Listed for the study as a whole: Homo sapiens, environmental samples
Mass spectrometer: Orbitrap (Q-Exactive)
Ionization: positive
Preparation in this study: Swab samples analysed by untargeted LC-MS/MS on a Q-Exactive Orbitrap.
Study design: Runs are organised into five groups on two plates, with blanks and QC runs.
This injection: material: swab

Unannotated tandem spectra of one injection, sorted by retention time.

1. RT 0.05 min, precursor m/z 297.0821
pico 91.058 intens. 215, pico 97.066 intens. 17, pico 127.113 intens. 16, pico 198.782 intens. 16, pico 225.043 intens. 107, pico 227.025 intens. 26, pico 265.024 intens. 59, pico 266.999 intens. 310, pico 268.005 intens. 79, pico 281.050 intens. 218, pico 282.050 intens. 114, pico 283.030 intens. 999, pico 284.031 intens. 312, pico 285.033 intens. 97

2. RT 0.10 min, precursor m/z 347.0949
pico 83.034 intens. 31, pico 86.986 intens. 27, pico 186.978 intens. 34, pico 227.024 intens. 85, pico 229.005 intens. 415, pico 230.006 intens. 43, pico 247.015 intens. 137, pico 271.028 intens. 398, pico 272.032 intens. 73, pico 287.058 intens. 999, pico 288.059 intens. 270, pico 289.060 intens. 44

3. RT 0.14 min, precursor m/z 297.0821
pico 91.058 intens. 226, pico 225.043 intens. 91, pico 226.045 intens. 18, pico 227.024 intens. 17, pico 265.023 intens. 20, pico 266.024 intens. 15, pico 266.999 intens. 254, pico 267.999 intens. 90, pico 268.999 intens. 16, pico 281.051 intens. 246, pico 282.056 intens. 78, pico 283.030 intens. 999, pico 284.031 intens. 290, pico 285.029 intens. 112

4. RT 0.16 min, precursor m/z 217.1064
pico 83.050 intens. 146, pico 87.045 intens. 67, pico 89.061 intens. 136, pico 101.061 intens. 195, pico 111.044 intens. 573, pico 119.087 intens. 61, pico 129.056 intens. 160, pico 129.072 intens. 184, pico 130.033 intens. 75, pico 155.072 intens. 886, pico 173.081 intens. 880, pico 202.080 intens. 165, pico 203.146 intens. 150, pico 217.105 intens. 999

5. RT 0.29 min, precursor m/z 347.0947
pico 84.877 intens. 31, pico 88.894 intens. 24, pico 162.878 intens. 33, pico 227.026 intens. 130, pico 229.002 intens. 519, pico 230.004 intens. 65, pico 247.015 intens. 68, pico 271.032 intens. 440, pico 271.822 intens. 34, pico 272.033 intens. 120, pico 273.028 intens. 47, pico 287.059 intens. 999, pico 288.065 intens. 270, pico 289.060 intens. 48

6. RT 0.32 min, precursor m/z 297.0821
pico 91.059 intens. 198, pico 114.963 intens. 27, pico 225.043 intens. 134, pico 226.044 intens. 19, pico 227.024 intens. 16, pico 265.022 intens. 24, pico 267.003 intens. 284, pico 268.004 intens. 103, pico 281.056 intens. 315, pico 282.052 intens. 97, pico 283.002 intens. 57, pico 283.030 intens. 999, pico 284.031 intens. 352, pico 285.030 intens. 101

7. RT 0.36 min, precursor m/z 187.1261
pico 81.071 intens. 59, pico 83.087 intens. 273, pico 88.022 intens. 999, pico 95.087 intens. 76, pico 99.045 intens. 55, pico 101.061 intens. 55, pico 109.102 intens. 82, pico 111.046 intens. 131, pico 129.056 intens. 45, pico 131.087 intens. 46, pico 141.092 intens. 52, pico 145.103 intens. 50, pico 167.057 intens. 114, pico 187.129 intens. 551

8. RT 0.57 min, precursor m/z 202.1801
pico 84.961 intens. 46, pico 85.066 intens. 28, pico 102.093 intens. 336, pico 103.097 intens. 20, pico 114.986 intens. 20, pico 123.119 intens. 21, pico 130.981 intens. 99, pico 132.996 intens. 18, pico 148.992 intens. 68, pico 158.976 intens. 38, pico 171.065 intens. 21, pico 176.987 intens. 69, pico 184.136 intens. 26, pico 202.184 intens. 999

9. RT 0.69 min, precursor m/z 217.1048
pico 84.961 intens. 55, pico 111.046 intens. 99, pico 131.003 intens. 86, pico 133.017 intens. 111, pico 145.019 intens. 60, pico 151.030 intens. 75, pico 155.072 intens. 165, pico 172.954 intens. 59, pico 173.081 intens. 124, pico 189.046 intens. 136, pico 191.059 intens. 676, pico 194.944 intens. 524, pico 209.070 intens. 201, pico 217.105 intens. 999

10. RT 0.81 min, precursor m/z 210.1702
pico 87.045 intens. 156, pico 95.051 intens. 137, pico 95.087 intens. 170, pico 99.988 intens. 151, pico 105.034 intens. 726, pico 107.072 intens. 194, pico 109.103 intens. 146, pico 117.999 intens. 172, pico 149.060 intens. 999, pico 174.994 intens. 141, pico 187.030 intens. 133, pico 189.007 intens. 585, pico 200.922 intens. 212, pico 207.017 intens. 547

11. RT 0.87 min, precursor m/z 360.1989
pico 81.071 intens. 57, pico 84.082 intens. 82, pico 85.066 intens. 50, pico 99.045 intens. 82, pico 102.092 intens. 832, pico 123.118 intens. 189, pico 128.108 intens. 20, pico 184.171 intens. 28, pico 203.055 intens. 180, pico 220.081 intens. 238, pico 232.933 intens. 16, pico 260.113 intens. 973, pico 261.116 intens. 109, pico 360.201 intens. 999

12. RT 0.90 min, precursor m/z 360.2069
pico 81.071 intens. 23, pico 84.082 intens. 88, pico 85.066 intens. 62, pico 99.045 intens. 51, pico 102.092 intens. 608, pico 123.118 intens. 137, pico 128.109 intens. 50, pico 144.067 intens. 20, pico 163.077 intens. 27, pico 203.058 intens. 230, pico 220.082 intens. 315, pico 260.113 intens. 999, pico 261.117 intens. 115, pico 304.143 intens. 19

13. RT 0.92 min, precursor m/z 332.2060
pico 102.093 intens. 660, pico 114.154 intens. 61, pico 123.118 intens. 77, pico 149.060 intens. 999, pico 150.065 intens. 76, pico 235.005 intens. 61, pico 278.900 intens. 49, pico 308.903 intens. 59, pico 332.206 intens. 527

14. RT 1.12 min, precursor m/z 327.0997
pico 170.026 intens. 119, pico 186.021 intens. 88, pico 188.037 intens. 147, pico 204.032 intens. 55, pico 214.016 intens. 185, pico 216.054 intens. 94, pico 232.026 intens. 313, pico 232.928 intens. 93, pico 250.938 intens. 61, pico 281.099 intens. 70, pico 299.105 intens. 999, pico 300.108 intens. 174, pico 301.106 intens. 59, pico 316.114 intens. 49

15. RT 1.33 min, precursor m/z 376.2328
pico 84.082 intens. 47, pico 134.897 intens. 38, pico 186.079 intens. 265, pico 201.077 intens. 40, pico 204.089 intens. 69, pico 218.105 intens. 66, pico 219.086 intens. 34, pico 244.122 intens. 150, pico 258.134 intens. 352, pico 259.142 intens. 36, pico 276.144 intens. 561, pico 277.151 intens. 45, pico 315.196 intens. 40, pico 376.233 intens. 999

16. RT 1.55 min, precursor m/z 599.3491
pico 84.082 intens. 23, pico 102.092 intens. 750, pico 103.096 intens. 24, pico 104.877 intens. 16, pico 123.119 intens. 53, pico 128.108 intens. 29, pico 184.172 intens. 55, pico 302.196 intens. 127, pico 303.203 intens. 25, pico 484.302 intens. 15, pico 485.295 intens. 41, pico 485.358 intens. 999, pico 486.361 intens. 325, pico 487.370 intens. 38

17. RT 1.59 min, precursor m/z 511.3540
pico 84.082 intens. 65, pico 102.093 intens. 53, pico 123.118 intens. 55, pico 128.088 intens. 211, pico 166.160 intens. 57, pico 328.199 intens. 153, pico 504.794 intens. 33, pico 511.356 intens. 999

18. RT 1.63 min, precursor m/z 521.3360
pico 84.082 intens. 17, pico 102.092 intens. 597, pico 123.118 intens. 17, pico 128.108 intens. 21, pico 170.180 intens. 15, pico 302.202 intens. 102, pico 381.200 intens. 16, pico 462.046 intens. 16, pico 485.295 intens. 57, pico 485.358 intens. 999, pico 486.362 intens. 262, pico 487.368 intens. 36

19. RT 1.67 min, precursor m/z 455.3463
pico 98.098 intens. 38, pico 98.960 intens. 34, pico 102.093 intens. 999, pico 103.096 intens. 42, pico 123.118 intens. 63, pico 151.052 intens. 34, pico 272.188 intens. 84, pico 273.191 intens. 40, pico 394.303 intens. 45, pico 402.428 intens. 42, pico 445.376 intens. 38, pico 455.347 intens. 853

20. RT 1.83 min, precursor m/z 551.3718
pico 102.093 intens. 136, pico 128.107 intens. 116, pico 184.172 intens. 18, pico 326.665 intens. 15, pico 368.204 intens. 401, pico 369.215 intens. 69, pico 551.367 intens. 999

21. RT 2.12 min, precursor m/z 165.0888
pico 84.960 intens. 999, pico 102.971 intens. 211, pico 105.034 intens. 33, pico 107.050 intens. 28, pico 107.086 intens. 29, pico 118.965 intens. 24, pico 120.981 intens. 79, pico 123.081 intens. 29, pico 124.087 intens. 39, pico 125.986 intens. 32, pico 141.981 intens. 89, pico 142.969 intens. 46, pico 143.997 intens. 78, pico 165.089 intens. 110

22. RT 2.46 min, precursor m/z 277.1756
pico 81.071 intens. 87, pico 99.046 intens. 414, pico 101.024 intens. 58, pico 115.040 intens. 56, pico 123.119 intens. 209, pico 145.049 intens. 999, pico 146.054 intens. 92, pico 149.023 intens. 633, pico 159.065 intens. 363, pico 171.125 intens. 272, pico 202.111 intens. 211, pico 221.118 intens. 232, pico 235.172 intens. 84, pico 258.173 intens. 125

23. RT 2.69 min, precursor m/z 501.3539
pico 81.071 intens. 35, pico 84.082 intens. 27, pico 102.092 intens. 999, pico 103.096 intens. 39, pico 123.119 intens. 126, pico 128.108 intens. 79, pico 142.125 intens. 20, pico 156.142 intens. 17, pico 158.119 intens. 37, pico 184.172 intens. 22, pico 192.039 intens. 17, pico 200.168 intens. 128, pico 316.781 intens. 17, pico 501.353 intens. 722

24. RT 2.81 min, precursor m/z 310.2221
pico 89.061 intens. 500, pico 95.087 intens. 211, pico 97.066 intens. 272, pico 99.045 intens. 424, pico 101.060 intens. 999, pico 102.093 intens. 427, pico 113.097 intens. 187, pico 117.093 intens. 563, pico 123.043 intens. 372, pico 123.118 intens. 440, pico 221.119 intens. 456, pico 245.072 intens. 319, pico 246.075 intens. 189, pico 253.145 intens. 397

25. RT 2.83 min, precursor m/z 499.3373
pico 81.071 intens. 91, pico 100.077 intens. 44, pico 102.092 intens. 999, pico 123.119 intens. 920, pico 124.122 intens. 152, pico 188.970 intens. 38, pico 198.149 intens. 303, pico 202.109 intens. 89, pico 302.196 intens. 273, pico 325.180 intens. 45, pico 398.765 intens. 47, pico 499.339 intens. 554

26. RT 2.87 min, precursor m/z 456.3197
pico 81.071 intens. 41, pico 84.082 intens. 29, pico 102.092 intens. 424, pico 123.118 intens. 230, pico 140.107 intens. 258, pico 155.132 intens. 39, pico 170.156 intens. 36, pico 184.171 intens. 73, pico 202.107 intens. 272, pico 203.113 intens. 87, pico 316.203 intens. 43, pico 356.230 intens. 399, pico 357.234 intens. 139, pico 456.320 intens. 999

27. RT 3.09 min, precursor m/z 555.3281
pico 81.071 intens. 40, pico 84.082 intens. 90, pico 102.093 intens. 85, pico 115.041 intens. 67, pico 123.117 intens. 137, pico 140.107 intens. 999, pico 141.112 intens. 37, pico 158.120 intens. 32, pico 159.065 intens. 159, pico 216.123 intens. 907, pico 217.126 intens. 114, pico 298.202 intens. 124, pico 341.207 intens. 220, pico 555.326 intens. 445

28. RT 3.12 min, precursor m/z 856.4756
pico 81.071 intens. 75, pico 84.082 intens. 370, pico 123.117 intens. 394, pico 125.097 intens. 216, pico 145.050 intens. 119, pico 166.161 intens. 88, pico 202.107 intens. 999, pico 203.113 intens. 85, pico 216.125 intens. 85, pico 228.126 intens. 76, pico 284.189 intens. 256, pico 285.188 intens. 198, pico 373.197 intens. 452, pico 856.475 intens. 409

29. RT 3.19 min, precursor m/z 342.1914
pico 81.071 intens. 157, pico 86.061 intens. 371, pico 95.087 intens. 39, pico 100.077 intens. 156, pico 102.093 intens. 42, pico 105.035 intens. 160, pico 123.082 intens. 88, pico 123.117 intens. 999, pico 124.121 intens. 69, pico 163.077 intens. 239, pico 168.138 intens. 461, pico 169.143 intens. 43, pico 181.052 intens. 128, pico 202.110 intens. 46

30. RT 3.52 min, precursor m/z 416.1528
pico 99.045 intens. 59, pico 123.081 intens. 80, pico 123.119 intens. 130, pico 124.113 intens. 103, pico 140.107 intens. 273, pico 145.052 intens. 120, pico 167.073 intens. 107, pico 191.072 intens. 57, pico 213.037 intens. 567, pico 216.126 intens. 138, pico 269.067 intens. 145, pico 313.089 intens. 417, pico 369.152 intens. 999, pico 370.157 intens. 274

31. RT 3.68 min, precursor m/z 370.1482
pico 91.059 intens. 80, pico 123.042 intens. 167, pico 124.087 intens. 151, pico 135.044 intens. 88, pico 151.075 intens. 85, pico 155.031 intens. 739, pico 183.065 intens. 101, pico 191.104 intens. 763, pico 192.110 intens. 128, pico 238.105 intens. 999, pico 239.112 intens. 126, pico 255.125 intens. 96, pico 323.147 intens. 369, pico 370.148 intens. 320

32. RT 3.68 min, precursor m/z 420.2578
pico 97.066 intens. 72, pico 99.045 intens. 29, pico 123.118 intens. 45, pico 124.113 intens. 27, pico 207.036 intens. 64, pico 225.023 intens. 61, pico 225.043 intens. 999, pico 226.050 intens. 84, pico 243.031 intens. 56, pico 243.054 intens. 732, pico 244.061 intens. 69, pico 357.101 intens. 246, pico 375.111 intens. 397, pico 376.120 intens. 74

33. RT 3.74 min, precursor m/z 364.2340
pico 83.051 intens. 179, pico 97.066 intens. 166, pico 109.066 intens. 142, pico 111.046 intens. 145, pico 112.052 intens. 301, pico 113.061 intens. 173, pico 115.040 intens. 283, pico 123.117 intens. 282, pico 135.082 intens. 169, pico 150.106 intens. 180, pico 151.114 intens. 421, pico 167.109 intens. 160, pico 198.112 intens. 999, pico 300.154 intens. 145

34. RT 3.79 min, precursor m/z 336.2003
pico 81.071 intens. 72, pico 83.050 intens. 124, pico 85.066 intens. 132, pico 95.086 intens. 102, pico 97.066 intens. 165, pico 99.045 intens. 73, pico 101.061 intens. 72, pico 115.040 intens. 36, pico 123.118 intens. 999, pico 131.072 intens. 52, pico 149.072 intens. 56, pico 170.120 intens. 37, pico 202.109 intens. 39, pico 273.104 intens. 36

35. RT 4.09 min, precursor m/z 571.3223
pico 81.067 intens. 12, pico 81.071 intens. 71, pico 84.082 intens. 47, pico 102.093 intens. 13, pico 123.117 intens. 194, pico 124.122 intens. 13, pico 145.049 intens. 170, pico 162.078 intens. 16, pico 202.107 intens. 999, pico 203.114 intens. 109, pico 228.126 intens. 41, pico 284.188 intens. 15, pico 371.222 intens. 34, pico 571.320 intens. 219

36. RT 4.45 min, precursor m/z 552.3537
pico 81.071 intens. 66, pico 119.876 intens. 37, pico 123.118 intens. 236, pico 195.140 intens. 156, pico 204.244 intens. 38, pico 298.206 intens. 89, pico 338.232 intens. 999, pico 339.236 intens. 339, pico 395.672 intens. 46, pico 429.024 intens. 43, pico 450.022 intens. 45, pico 552.352 intens. 543

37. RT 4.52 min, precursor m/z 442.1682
pico 81.071 intens. 65, pico 123.043 intens. 159, pico 123.082 intens. 61, pico 123.119 intens. 165, pico 133.066 intens. 59, pico 156.104 intens. 291, pico 241.032 intens. 999, pico 242.039 intens. 68, pico 273.058 intens. 819, pico 274.065 intens. 81, pico 363.150 intens. 62, pico 395.168 intens. 323, pico 396.177 intens. 152, pico 442.167 intens. 443

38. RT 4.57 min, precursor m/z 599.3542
pico 81.070 intens. 134, pico 84.082 intens. 79, pico 102.093 intens. 129, pico 123.119 intens. 350, pico 129.056 intens. 69, pico 173.081 intens. 156, pico 202.108 intens. 235, pico 216.126 intens. 69, pico 230.139 intens. 999, pico 231.145 intens. 92, pico 324.222 intens. 106, pico 371.217 intens. 295, pico 372.229 intens. 69, pico 599.354 intens. 436

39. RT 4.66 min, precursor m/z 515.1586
pico 143.003 intens. 180, pico 161.012 intens. 115, pico 185.012 intens. 144, pico 225.043 intens. 999, pico 243.054 intens. 539, pico 251.058 intens. 142, pico 265.075 intens. 208, pico 267.054 intens. 172, pico 275.059 intens. 136, pico 293.069 intens. 203, pico 395.117 intens. 195, pico 469.151 intens. 175, pico 487.164 intens. 230, pico 515.159 intens. 257

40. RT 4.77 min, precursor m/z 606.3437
pico 83.086 intens. 238, pico 97.103 intens. 282, pico 125.098 intens. 431, pico 153.093 intens. 164, pico 175.097 intens. 265, pico 189.112 intens. 508, pico 213.112 intens. 456, pico 227.128 intens. 999, pico 383.207 intens. 337, pico 397.229 intens. 170, pico 401.216 intens. 514, pico 415.240 intens. 185, pico 553.301 intens. 255, pico 571.322 intens. 245

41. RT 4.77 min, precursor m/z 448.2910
pico 97.066 intens. 24, pico 99.046 intens. 34, pico 107.087 intens. 26, pico 111.046 intens. 24, pico 119.087 intens. 25, pico 123.082 intens. 27, pico 129.055 intens. 30, pico 133.065 intens. 999, pico 134.068 intens. 109, pico 135.080 intens. 66, pico 151.076 intens. 48, pico 279.122 intens. 37, pico 297.133 intens. 134, pico 298.141 intens. 22

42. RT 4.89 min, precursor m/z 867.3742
pico 119.087 intens. 10, pico 437.193 intens. 376, pico 438.197 intens. 105, pico 453.079 intens. 34, pico 453.108 intens. 40, pico 453.167 intens. 999, pico 454.170 intens. 284, pico 455.168 intens. 71

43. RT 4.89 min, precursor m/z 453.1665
pico 99.045 intens. 566, pico 115.077 intens. 612, pico 123.118 intens. 861, pico 142.124 intens. 999

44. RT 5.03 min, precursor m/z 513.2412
pico 101.071 intens. 339, pico 119.087 intens. 163, pico 197.045 intens. 127, pico 241.068 intens. 423, pico 297.131 intens. 999, pico 298.134 intens. 201, pico 344.132 intens. 236, pico 363.178 intens. 193, pico 410.187 intens. 120, pico 419.240 intens. 661, pico 420.250 intens. 146, pico 466.241 intens. 975, pico 467.243 intens. 264, pico 513.242 intens. 854

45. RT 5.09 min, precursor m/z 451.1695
pico 81.071 intens. 609, pico 85.029 intens. 492, pico 87.045 intens. 591, pico 107.086 intens. 569, pico 119.086 intens. 509, pico 122.832 intens. 525, pico 123.082 intens. 507, pico 123.118 intens. 567, pico 125.097 intens. 656, pico 263.168 intens. 539, pico 279.127 intens. 999, pico 301.112 intens. 558, pico 323.163 intens. 646, pico 377.273 intens. 558

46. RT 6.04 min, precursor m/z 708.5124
pico 327.077 intens. 103, pico 383.140 intens. 305, pico 384.143 intens. 81, pico 439.203 intens. 562, pico 440.206 intens. 202, pico 495.265 intens. 999, pico 496.269 intens. 412, pico 551.328 intens. 499, pico 552.332 intens. 220, pico 607.390 intens. 539, pico 608.395 intens. 268, pico 663.453 intens. 479, pico 664.456 intens. 272, pico 665.462 intens. 46

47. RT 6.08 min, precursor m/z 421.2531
pico 149.023 intens. 284, pico 171.140 intens. 183, pico 177.008 intens. 134, pico 189.005 intens. 231, pico 335.172 intens. 164, pico 337.188 intens. 224, pico 339.204 intens. 178, pico 355.198 intens. 175, pico 357.208 intens. 999, pico 358.211 intens. 317, pico 359.210 intens. 287, pico 375.225 intens. 342, pico 377.227 intens. 210, pico 377.275 intens. 139

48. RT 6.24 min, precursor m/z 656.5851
pico 81.071 intens. 128, pico 83.087 intens. 112, pico 85.102 intens. 140, pico 89.061 intens. 46, pico 95.086 intens. 231, pico 97.103 intens. 50, pico 109.103 intens. 139, pico 123.118 intens. 35, pico 355.289 intens. 168, pico 383.315 intens. 999, pico 384.318 intens. 274, pico 411.351 intens. 59, pico 551.514 intens. 302, pico 552.516 intens. 192

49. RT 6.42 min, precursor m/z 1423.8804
pico 251.022 intens. 15, pico 251.046 intens. 342, pico 252.051 intens. 31, pico 307.075 intens. 28, pico 307.109 intens. 585, pico 308.112 intens. 85, pico 363.171 intens. 999, pico 364.175 intens. 188, pico 419.234 intens. 455, pico 420.238 intens. 101, pico 475.231 intens. 12, pico 475.296 intens. 266, pico 476.300 intens. 67

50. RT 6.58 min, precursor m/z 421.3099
pico 309.185 intens. 56, pico 310.188 intens. 19, pico 365.247 intens. 180, pico 366.251 intens. 66, pico 367.261 intens. 9, pico 421.310 intens. 999

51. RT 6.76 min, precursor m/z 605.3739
pico 85.077 intens. 999, pico 86.081 intens. 37, pico 87.045 intens. 51, pico 131.083 intens. 129, pico 177.128 intens. 188, pico 207.103 intens. 57, pico 263.143 intens. 28, pico 263.168 intens. 136, pico 377.669 intens. 35

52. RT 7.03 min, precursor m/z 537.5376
pico 85.077 intens. 21, pico 89.061 intens. 28, pico 101.072 intens. 21, pico 281.295 intens. 304, pico 282.278 intens. 999, pico 283.282 intens. 239, pico 299.066 intens. 37, pico 299.305 intens. 266, pico 300.068 intens. 76, pico 300.312 intens. 38, pico 441.221 intens. 21, pico 497.288 intens. 108, pico 498.284 intens. 56, pico 537.545 intens. 75

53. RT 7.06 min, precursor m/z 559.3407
pico 95.050 intens. 44, pico 127.023 intens. 55, pico 128.924 intens. 37, pico 149.098 intens. 53, pico 183.087 intens. 40, pico 204.957 intens. 57, pico 222.964 intens. 742, pico 223.968 intens. 66, pico 224.964 intens. 46, pico 261.021 intens. 46, pico 279.027 intens. 999, pico 280.035 intens. 128, pico 281.029 intens. 82, pico 335.091 intens. 113

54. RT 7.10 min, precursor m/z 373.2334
pico 90.977 intens. 621, pico 109.103 intens. 51, pico 233.223 intens. 46, pico 327.192 intens. 97, pico 327.226 intens. 999, pico 328.236 intens. 195

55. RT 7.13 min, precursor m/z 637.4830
pico 177.130 intens. 145, pico 191.109 intens. 129, pico 233.190 intens. 608, pico 237.115 intens. 106, pico 293.159 intens. 118, pico 295.170 intens. 310, pico 296.177 intens. 112, pico 349.217 intens. 232, pico 405.305 intens. 119, pico 433.281 intens. 139, pico 563.411 intens. 210, pico 619.472 intens. 999, pico 620.475 intens. 643, pico 621.489 intens. 120

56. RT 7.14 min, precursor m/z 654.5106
pico 219.103 intens. 69, pico 233.190 intens. 500, pico 295.169 intens. 263, pico 349.223 intens. 145, pico 351.238 intens. 69, pico 395.228 intens. 65, pico 405.301 intens. 64, pico 433.282 intens. 155, pico 451.293 intens. 123, pico 563.406 intens. 237, pico 619.472 intens. 999, pico 620.476 intens. 619, pico 621.490 intens. 143, pico 637.489 intens. 69

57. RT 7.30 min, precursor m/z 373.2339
pico 85.077 intens. 27, pico 90.977 intens. 662, pico 102.027 intens. 21, pico 123.119 intens. 20, pico 203.066 intens. 23, pico 240.980 intens. 22, pico 246.822 intens. 21, pico 327.227 intens. 999, pico 328.231 intens. 216, pico 373.238 intens. 229

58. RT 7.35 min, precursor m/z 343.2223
pico 83.087 intens. 24, pico 85.971 intens. 23, pico 89.061 intens. 144, pico 90.978 intens. 160, pico 105.034 intens. 467, pico 107.968 intens. 143, pico 133.087 intens. 37, pico 163.075 intens. 563, pico 164.081 intens. 48, pico 299.201 intens. 204, pico 320.161 intens. 27, pico 343.222 intens. 999

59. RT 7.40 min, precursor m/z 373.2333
pico 81.071 intens. 21, pico 85.080 intens. 17, pico 88.030 intens. 18, pico 90.977 intens. 601, pico 286.095 intens. 19, pico 327.192 intens. 56, pico 327.227 intens. 999, pico 328.230 intens. 208, pico 329.243 intens. 23, pico 373.235 intens. 291

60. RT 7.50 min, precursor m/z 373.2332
pico 76.909 intens. 18, pico 85.077 intens. 27, pico 90.977 intens. 707, pico 97.931 intens. 18, pico 103.076 intens. 24, pico 109.102 intens. 21, pico 208.988 intens. 19, pico 231.080 intens. 20, pico 327.192 intens. 56, pico 327.227 intens. 999, pico 328.231 intens. 218, pico 373.238 intens. 204

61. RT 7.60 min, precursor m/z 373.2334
pico 90.977 intens. 672, pico 157.182 intens. 20, pico 241.880 intens. 21, pico 327.227 intens. 999, pico 328.231 intens. 269, pico 329.246 intens. 28, pico 373.236 intens. 269

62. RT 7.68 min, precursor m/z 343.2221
pico 80.949 intens. 40, pico 89.061 intens. 64, pico 90.978 intens. 170, pico 105.035 intens. 470, pico 106.039 intens. 26, pico 107.968 intens. 103, pico 123.118 intens. 29, pico 133.087 intens. 42, pico 163.078 intens. 465, pico 164.080 intens. 35, pico 288.288 intens. 30, pico 299.196 intens. 230, pico 327.204 intens. 34, pico 343.222 intens. 999

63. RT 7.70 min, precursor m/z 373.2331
pico 81.071 intens. 19, pico 85.077 intens. 16, pico 90.977 intens. 638, pico 325.107 intens. 19, pico 327.192 intens. 49, pico 327.227 intens. 999, pico 328.230 intens. 270, pico 329.244 intens. 23, pico 373.237 intens. 231

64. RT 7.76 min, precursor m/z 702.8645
pico 90.977 intens. 408, pico 158.964 intens. 500, pico 159.967 intens. 12, pico 226.951 intens. 999, pico 227.955 intens. 38, pico 294.939 intens. 64, pico 362.926 intens. 195, pico 363.929 intens. 14, pico 430.913 intens. 63
